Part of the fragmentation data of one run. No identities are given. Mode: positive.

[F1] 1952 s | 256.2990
{97.1194, 46}, {137.1351, 74}, {196.1508, 78}, {203.1665, 280}, {221.1544, 810}, {238.1772, 281}
{239.2011, 1000}

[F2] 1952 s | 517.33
{227.2001, 67}, {348.1433, 123}, {349.1459, 116}, {387.2073, 178}, {403.2021, 87}, {404.2056, 553}
{405.2088, 1000}, {443.2695, 140}, {460.2681, 139}, {461.2724, 629}, {517.3372, 138}

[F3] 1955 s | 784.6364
{270.3150, 1000}, {403.2025, 376}, {459.2650, 315}, {515.3268, 94}

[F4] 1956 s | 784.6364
{270.2947, 325}, {459.2390, 115}, {515.2981, 1000}

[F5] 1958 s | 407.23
{109.1402, 86}, {111.1422, 61}, {123.1131, 138}, {137.1575, 76}, {151.1453, 79}, {165.1762, 84}
{179.1571, 41}, {182.9778, 438}, {277.1305, 90}, {295.0862, 1000}, {349.4293, 111}, {351.2298, 97}
{371.3077, 114}, {388.4429, 57}, {389.3892, 717}

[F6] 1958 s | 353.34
{95.0851, 161}, {97.1007, 219}, {107.0851, 69}, {109.1008, 435}, {111.1164, 229}, {115.0751, 47}
{121.1008, 95}, {123.1166, 259}, {125.0958, 163}, {125.1322, 91}, {127.1116, 61}, {135.1167, 79}
{137.1322, 163}, {139.1116, 28}, {139.1481, 31}, {149.1321, 311}, {151.1478, 201}, {163.1478, 67}
{165.1633, 51}, {167.1425, 52}, {177.1635, 62}, {191.1793, 139}, {277.2884, 51}, {295.2996, 32}
{297.1836, 63}, {317.3203, 98}, {335.3305, 130}, {353.3385, 1000}

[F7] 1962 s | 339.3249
{81.1134, 56}, {97.1158, 62}, {109.1188, 52}, {123.0586, 82}, {207.2130, 48}, {225.1894, 42}
{265.2709, 64}, {283.3100, 91}, {303.3125, 325}, {321.3205, 1000}, {322.2567, 102}

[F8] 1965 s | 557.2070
{183.1937, 129}, {339.9808, 133}, {445.3102, 65}, {500.2888, 46}, {501.3269, 570}, {538.5600, 53}
{540.0859, 1000}

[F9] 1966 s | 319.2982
{95.0851, 135}, {97.1006, 24}, {107.0849, 14}, {109.1008, 159}, {111.1163, 19}, {119.0850, 9}
{121.1010, 35}, {123.1166, 115}, {133.1007, 18}, {135.1167, 38}, {137.1322, 73}, {147.1165, 17}
{149.1321, 32}, {151.1479, 44}, {161.1324, 19}, {163.1472, 14}, {165.1636, 23}, {175.1481, 18}
{179.1789, 18}, {189.1635, 14}, {193.1953, 12}, {205.1949, 14}, {221.1890, 12}, {235.2053, 15}
{249.2208, 17}, {263.2363, 14}, {301.2884, 117}, {319.2988, 1000}

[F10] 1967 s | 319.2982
{81.0652, 91}, {123.1301, 220}, {135.1604, 122}, {137.1078, 123}, {149.1752, 86}, {151.1924, 167}
{165.2072, 81}, {175.2285, 75}, {179.1998, 94}, {193.2287, 74}, {203.1895, 41}, {217.2185, 45}
{221.1903, 99}, {235.1658, 113}, {237.2836, 51}, {249.2740, 136}, {263.2277, 79}, {277.3032, 42}
{301.3061, 1000}, {302.2456, 120}

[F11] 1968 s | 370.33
{310.3807, 116}, {324.3367, 64}, {328.3724, 86}, {334.3494, 221}, {335.3525, 42}, {340.3999, 55}
{352.3504, 1000}, {353.3242, 106}

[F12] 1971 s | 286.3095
{241.1505, 59}, {250.9438, 57}, {268.3189, 1000}, {269.2739, 281}

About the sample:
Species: Homo sapiens
Mass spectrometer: LTQ Orbitrap Velos
Treatment: mock infection
Extract: MPLEx chloroform phase (lipids)
Material: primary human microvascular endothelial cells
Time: 24 h
Method: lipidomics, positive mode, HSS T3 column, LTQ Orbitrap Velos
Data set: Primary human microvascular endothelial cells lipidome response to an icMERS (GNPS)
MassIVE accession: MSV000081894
